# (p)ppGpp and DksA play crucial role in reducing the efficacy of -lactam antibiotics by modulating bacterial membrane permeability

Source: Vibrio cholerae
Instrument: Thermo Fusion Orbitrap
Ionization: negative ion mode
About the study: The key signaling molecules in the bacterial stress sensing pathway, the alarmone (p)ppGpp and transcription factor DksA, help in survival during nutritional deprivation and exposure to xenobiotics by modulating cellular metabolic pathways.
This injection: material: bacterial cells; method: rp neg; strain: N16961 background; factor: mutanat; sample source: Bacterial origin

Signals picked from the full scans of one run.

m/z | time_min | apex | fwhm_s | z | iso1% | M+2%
439.1648 | 11.16 | 5.2e3 | 7 | - | - | -
328.1922 | 11.19 | 1.4e4 | 16 | - | - | -
323.6350 | 11.19 | 1.4e4 | 12 | - | - | -
326.7450 | 11.19 | 1.2e4 | 9 | - | - | -
677.4598 | 11.19 | 1.1e4 | 16 | - | - | -
515.0145 | 11.19 | 8.6e3 | 83 | - | - | -
142.9924 | 11.19 | 7.4e3 | 60 | - | - | -
369.2201 | 11.22 | 1.6e4 | 14 | - | - | -
410.1621 | 11.22 | 1.1e4 | 7 | - | - | -
285.0169 | 11.22 | 6.4e3 | 27 | - | - | -
341.1793 | 11.22 | 5.6e3 | 12 | - | - | -
146.9658 | 11.25 | 2.0e4 | 18 | - | - | -
387.1147 | 11.25 | 8.4e3 | 44 | - | - | -
466.9963 | 11.25 | 6.6e3 | 39 | - | - | -
236.9957 | 11.25 | 6.3e3 | 41 | - | - | -
685.4819 | 11.25 | 5.7e3 | 25 | - | - | -
194.9243 | 11.25 | 5.1e3 | 35 | - | - | -
435.2107 | 11.28 | 2.0e4 | 9 | - | - | -
702.4331 | 11.28 | 1.5e4 | 12 | - | - | -
756.5548 | 11.28 | 1.2e4 | 27 | - | - | -
91.0131 | 11.28 | 1.1e4 | 121 | - | - | -
850.4826 | 11.28 | 1.1e4 | 11 | - | - | -
495.2731 | 11.28 | 9.8e3 | 18 | - | - | -
207.0050 | 11.28 | 8.0e3 | 92 | - | - | -
814.4942 | 11.28 | 7.1e3 | 12 | - | - | -
103.0035 | 11.28 | 6.4e3 | 28 | - | - | -
730.5028 | 11.28 | 6.1e3 | 18 | - | - | -
428.9980 | 11.28 | 6.0e3 | 25 | - | - | -
429.0168 | 11.28 | 5.9e3 | 14 | - | - | -
676.4563 | 11.31 | 2.6e4 | 18 | - | - | -
349.2418 | 11.31 | 1.9e4 | 14 | - | - | -
451.0386 | 11.31 | 8.8e3 | 83 | - | - | -
246.9812 | 11.31 | 8.8e3 | 43 | - | - | -
365.0041 | 11.31 | 8.5e3 | 62 | - | - | -
152.9968 | 11.31 | 8.2e3 | 91 | - | - | -
253.0107 | 11.31 | 8.0e3 | 60 | - | - | -
581.0057 | 11.31 | 7.5e3 | 32 | - | - | -
595.0220 | 11.31 | 7.1e3 | 28 | - | - | -
413.0049 | 11.31 | 6.5e3 | 12 | - | - | -
397.0106 | 11.31 | 6.3e3 | 20 | - | - | -
468.9925 | 11.31 | 5.5e3 | 20 | - | - | -
471.0080 | 11.31 | 5.3e3 | 21 | - | - | -
545.0047 | 11.31 | 4.9e3 | 30 | - | - | -
262.9763 | 11.31 | 4.3e3 | 14 | - | - | -
633.4504 | 11.34 | 1.2e4 | 44 | - | - | -
617.4192 | 11.34 | 8.0e3 | 20 | - | - | -
165.0192 | 11.34 | 7.8e3 | 76 | - | - | -
669.0174 | 11.34 | 7.6e3 | 16 | - | - | -
631.0199 | 11.34 | 6.9e3 | 25 | - | - | -
445.0115 | 11.34 | 6.2e3 | 44 | - | - | -
475.0206 | 11.34 | 6.2e3 | 18 | - | - | -
495.0078 | 11.34 | 6.1e3 | 39 | - | - | -
168.9917 | 11.34 | 5.8e3 | 32 | - | - | -
613.0294 | 11.34 | 5.8e3 | 11 | - | - | -
220.9844 | 11.34 | 4.4e3 | 21 | - | - | -
223.0200 | 11.37 | 1.8e4 | 114 | - | - | -
303.0074 | 11.37 | 1.1e4 | 107 | - | - | -
483.0084 | 11.37 | 1.1e4 | 64 | - | - | -
307.1951 | 11.37 | 9.6e3 | 12 | - | - | -
499.0200 | 11.37 | 9.4e3 | 39 | - | - | -
449.0230 | 11.37 | 8.9e3 | 66 | - | - | -
221.0043 | 11.37 | 8.1e3 | 25 | - | - | -
463.0020 | 11.37 | 7.7e3 | 39 | - | - | -
464.9981 | 11.37 | 7.7e3 | 74 | - | - | -
340.9841 | 11.37 | 7.7e3 | 43 | - | - | -
777.5960 | 11.37 | 7.5e3 | 44 | - | - | -
633.0358 | 11.37 | 7.5e3 | 51 | - | - | -
205.0294 | 11.37 | 7.4e3 | 66 | - | - | -
533.0418 | 11.37 | 7.0e3 | 48 | - | - | -
159.0661 | 11.37 | 6.9e3 | 69 | - | - | -
613.0125 | 11.37 | 6.8e3 | 51 | - | - | -
550.9955 | 11.37 | 6.3e3 | 16 | - | - | -
400.9856 | 11.37 | 5.2e3 | 23 | - | - | -
674.4764 | 11.40 | 1.7e4 | 21 | 1 | 43 | -
368.9996 | 11.40 | 1.5e4 | 71 | - | - | -
300.9920 | 11.40 | 1.2e4 | 71 | - | - | -
320.9980 | 11.40 | 1.2e4 | 119 | - | - | -
354.9835 | 11.40 | 9.8e3 | 75 | - | - | -
465.3046 | 11.40 | 8.7e3 | 36 | - | - | -
145.9234 | 11.40 | 8.5e3 | 41 | - | - | -
339.0089 | 11.40 | 8.0e3 | 27 | - | - | -
287.0125 | 11.40 | 8.0e3 | 41 | - | - | -
255.0062 | 11.40 | 7.9e3 | 39 | - | - | -
399.0095 | 11.40 | 7.6e3 | 27 | - | - | -
173.0030 | 11.40 | 7.5e3 | 94 | - | - | -
334.9937 | 11.40 | 7.5e3 | 37 | - | - | -
473.2827 | 11.40 | 7.3e3 | 23 | - | - | -
287.0326 | 11.40 | 7.3e3 | 59 | - | - | -
411.0079 | 11.40 | 7.2e3 | 14 | - | - | -
579.0083 | 11.40 | 6.9e3 | 21 | - | - | -
267.0063 | 11.40 | 6.6e3 | 48 | - | - | -
349.0131 | 11.40 | 6.5e3 | 43 | - | - | -
447.0077 | 11.40 | 6.5e3 | 57 | - | - | -
443.0149 | 11.40 | 6.1e3 | 18 | - | - | -
547.0209 | 11.40 | 5.9e3 | 27 | - | - | -
207.1027 | 11.40 | 5.9e3 | 39 | - | - | -
236.9793 | 11.40 | 5.6e3 | 18 | - | - | -
383.0151 | 11.43 | 1.1e4 | 48 | - | - | -
271.0012 | 11.43 | 1.1e4 | 73 | - | - | -
617.0045 | 11.43 | 8.8e3 | 35 | - | - | -
